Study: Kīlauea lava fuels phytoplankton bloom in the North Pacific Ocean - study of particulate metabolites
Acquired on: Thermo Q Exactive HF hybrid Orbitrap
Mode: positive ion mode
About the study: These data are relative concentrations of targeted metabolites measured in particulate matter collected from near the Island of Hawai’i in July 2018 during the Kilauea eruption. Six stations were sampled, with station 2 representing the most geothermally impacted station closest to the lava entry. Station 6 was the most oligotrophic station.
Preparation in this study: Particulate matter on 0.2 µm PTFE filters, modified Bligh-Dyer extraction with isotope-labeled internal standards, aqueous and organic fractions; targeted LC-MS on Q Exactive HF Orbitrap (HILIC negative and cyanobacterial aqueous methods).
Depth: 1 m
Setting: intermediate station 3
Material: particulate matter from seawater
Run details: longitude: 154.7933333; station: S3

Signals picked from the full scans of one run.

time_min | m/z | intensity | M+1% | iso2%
0.79 | 174.9946 | 1.7e5 | - | -
0.79 | 139.1229 | 3.5e5 | - | -
0.79 | 156.1019 | 3.1e5 | - | -
0.79 | 326.8307 | 3.0e5 | - | -
0.79 | 391.0324 | 2.8e5 | - | -
0.79 | 139.0521 | 2.4e5 | - | -
0.79 | 139.1118 | 1.6e5 | - | -
0.79 | 512.6726 | 1.6e5 | - | -
0.80 | 94.0656 | 7.9e5 | - | -
0.80 | 186.1125 | 3.9e5 | - | -
0.80 | 213.0360 | 2.2e5 | - | -
0.80 | 97.0401 | 1.8e5 | - | -
0.80 | 115.9578 | 1.4e5 | - | -
0.80 | 268.8721 | 6.9e5 | - | -
0.80 | 180.8944 | 4.6e5 | - | -
0.80 | 267.1284 | 3.3e5 | - | -
0.80 | 96.0449 | 3.2e5 | - | -
0.80 | 268.1041 | 2.9e5 | - | -
0.80 | 369.0507 | 2.6e5 | - | -
0.80 | 442.7482 | 2.1e5 | - | -
0.80 | 129.0912 | 1.9e5 | - | -
0.80 | 193.0627 | 1.5e5 | - | -
0.80 | 133.9681 | 1.3e5 | - | -
0.81 | 282.8348 | 8.6e5 | - | -
0.81 | 161.0631 | 7.4e5 | - | -
0.81 | 130.0500 | 4.7e5 | - | -
0.81 | 342.7905 | 3.1e5 | - | -
0.81 | 270.8692 | 3.1e5 | - | -
0.81 | 292.8637 | 1.4e5 | - | -
0.81 | 351.1164 | 4.5e5 | - | -
0.81 | 148.0968 | 3.8e5 | - | -
0.81 | 148.0427 | 3.2e5 | - | -
0.81 | 373.0984 | 2.2e5 | - | -
0.81 | 236.9982 | 1.7e5 | - | -
0.81 | 152.0649 | 1.2e5 | - | -
0.82 | 102.0918 | 6.5e5 | - | -
0.82 | 129.0524 | 4.7e5 | - | -
0.82 | 130.0976 | 4.2e5 | - | -
0.82 | 168.1019 | 2.6e5 | - | -
0.82 | 115.0757 | 1.7e5 | - | -
0.82 | 369.1270 | 1.6e5 | - | -
0.82 | 296.8119 | 1.5e5 | - | -
0.82 | 253.9377 | 1.2e5 | - | -
0.82 | 122.0602 | 3.5e5 | - | -
0.82 | 192.1595 | 2.7e5 | - | -
0.82 | 158.1006 | 1.7e5 | - | -
0.82 | 166.0533 | 1.6e5 | - | -
0.83 | 191.0540 | 2.9e5 | - | -
0.83 | 168.0880 | 2.0e5 | - | -
0.83 | 126.0414 | 1.2e5 | - | -
0.83 | 119.0360 | 1.1e5 | - | -
0.83 | 102.0554 | 9.9e4 | - | -
0.83 | 229.9581 | 4.0e5 | - | -
0.83 | 166.9163 | 3.3e5 | - | -
0.83 | 226.8910 | 2.0e5 | - | -
0.83 | 210.9135 | 1.3e5 | - | -
0.83 | 402.7645 | 9.7e4 | - | -
0.83 | 239.9168 | 9.5e4 | - | -
0.83 | 225.9260 | 8.9e4 | - | -
0.84 | 94.5466 | 7.8e5 | - | -
0.84 | 267.9176 | 2.3e5 | - | -
0.84 | 177.1315 | 1.8e5 | - | -
0.84 | 99.0558 | 4.0e5 | - | -
0.84 | 400.7674 | 9.7e4 | - | -
0.85 | 251.9400 | 7.8e5 | - | -
0.85 | 207.0687 | 3.5e5 | - | -
0.85 | 154.0975 | 3.1e5 | - | -
0.85 | 284.8498 | 2.1e5 | - | -
0.85 | 352.8449 | 1.6e5 | - | -
0.85 | 297.9330 | 1.4e5 | - | -
0.85 | 215.0889 | 1.1e5 | - | -
0.85 | 338.9597 | 1.0e5 | - | -
0.85 | 153.1274 | 1.0e5 | - | -
0.85 | 216.0954 | 9.8e4 | - | -
0.85 | 160.0204 | 9.0e4 | - | -
0.85 | 130.0236 | 8.7e4 | - | -
0.85 | 194.8424 | 7.4e4 | - | -
0.85 | 228.9240 | 6.7e5 | - | -
0.85 | 168.0962 | 4.5e5 | - | -
0.85 | 306.8519 | 2.6e5 | - | -
0.85 | 175.1191 | 1.9e5 | - | -
0.85 | 316.9777 | 1.8e5 | - | -
0.85 | 186.1126 | 1.1e5 | - | -
0.86 | 150.0776 | 5.1e5 | - | -
0.86 | 245.1497 | 2.3e5 | - | -
0.86 | 144.6052 | 1.5e5 | - | -
0.86 | 290.0612 | 3.3e5 | - | -
0.86 | 122.0602 | 3.2e5 | - | -
0.86 | 146.0925 | 3.0e5 | - | -
0.86 | 284.8700 | 2.4e5 | - | -
0.86 | 196.0970 | 1.7e5 | - | -
0.86 | 313.9106 | 1.6e5 | - | -
0.86 | 348.0200 | 1.6e5 | - | -
0.86 | 223.0636 | 1.5e5 | - | -
0.86 | 314.0723 | 1.2e5 | - | -
0.86 | 315.9436 | 1.2e5 | - | -
0.87 | 205.0894 | 5.6e5 | - | -
0.87 | 228.0979 | 3.9e5 | - | -
0.87 | 250.0800 | 3.4e5 | - | -
0.87 | 197.1286 | 2.7e5 | - | -
